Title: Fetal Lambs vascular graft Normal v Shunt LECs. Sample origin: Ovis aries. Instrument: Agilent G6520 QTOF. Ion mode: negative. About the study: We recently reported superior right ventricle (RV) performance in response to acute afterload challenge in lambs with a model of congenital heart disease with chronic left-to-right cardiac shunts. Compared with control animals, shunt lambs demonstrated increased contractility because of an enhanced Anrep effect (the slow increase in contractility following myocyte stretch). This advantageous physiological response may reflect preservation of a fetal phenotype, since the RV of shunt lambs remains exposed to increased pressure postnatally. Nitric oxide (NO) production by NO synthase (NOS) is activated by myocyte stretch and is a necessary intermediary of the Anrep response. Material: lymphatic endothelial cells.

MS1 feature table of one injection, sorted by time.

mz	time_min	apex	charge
253.023	34.24	8.9e2	-
496.890	34.24	8.3e2	-
235.181	34.26	1.3e3	-
292.893	34.28	1.1e3	-
544.965	34.28	8.3e2	-
194.936	34.29	1.2e3	-
361.009	34.29	8.9e2	-
285.100	34.31	1.4e3	-
438.856	34.33	1.3e3	-
181.002	34.33	9.9e2	-
867.016	34.33	9.4e2	-
482.941	34.34	1.1e3	-
1032.982	34.34	8.6e2	-
141.018	34.36	1.6e3	-
342.962	34.36	9.7e2	-
434.879	34.36	9.4e2	-
396.860	34.38	1.0e3	-
186.967	34.38	9.9e2	-
196.881	34.38	9.2e2	-
486.939	34.38	8.9e2	-
284.267	34.39	1.4e3	-
222.029	34.39	1.1e3	-
249.973	34.39	1.0e3	-
277.199	34.41	8.7e2	-
137.037	34.43	1.1e3	-
434.874	34.43	8.5e2	-
443.255	34.43	8.2e2	-
297.246	34.44	8.8e2	-
330.983	34.46	8.3e2	-
867.002	34.48	1.3e3	1
155.946	34.48	9.5e2	-
958.969	34.49	1.3e3	-
218.924	34.49	1.2e3	-
194.932	34.49	1.0e3	-
414.837	34.49	9.8e2	-
351.227	34.49	9.1e2	-
994.026	34.51	1.1e3	-
1176.235	34.51	1.0e3	-
165.001	34.53	1.0e3	-
181.001	34.54	8.3e2	-
258.920	34.58	1.3e3	-
256.896	34.58	1.1e3	-
286.971	34.58	9.4e2	-
216.927	34.61	1.3e3	-
295.226	34.61	8.2e2	-
185.150	34.61	8.2e2	-
220.924	34.63	8.8e2	-
323.006	34.63	8.2e2	-
807.991	34.64	1.1e3	-
278.946	34.66	1.3e3	-
253.025	34.66	9.1e2	-
241.970	34.66	8.2e2	-
223.023	34.68	9.8e2	-
422.848	34.68	9.7e2	-
230.988	34.68	9.2e2	-
323.009	34.68	8.2e2	-
269.247	34.68	8.1e2	-
252.905	34.69	9.2e2	-
436.857	34.73	1.3e3	-
194.988	34.73	8.9e2	-
424.836	34.74	9.2e2	-
436.862	34.79	1.3e3	-
247.058	34.79	1.2e3	-
285.043	34.79	8.1e2	-
192.885	34.81	9.4e2	-
361.009	34.81	8.0e2	-
194.896	34.83	1.5e3	-
249.153	34.83	1.1e3	-
249.974	34.83	8.2e2	-
883.003	34.84	8.6e2	-
807.986	34.86	1.0e3	-
278.946	34.89	9.2e2	-
330.982	34.89	8.2e2	-
445.185	34.91	9.7e2	-
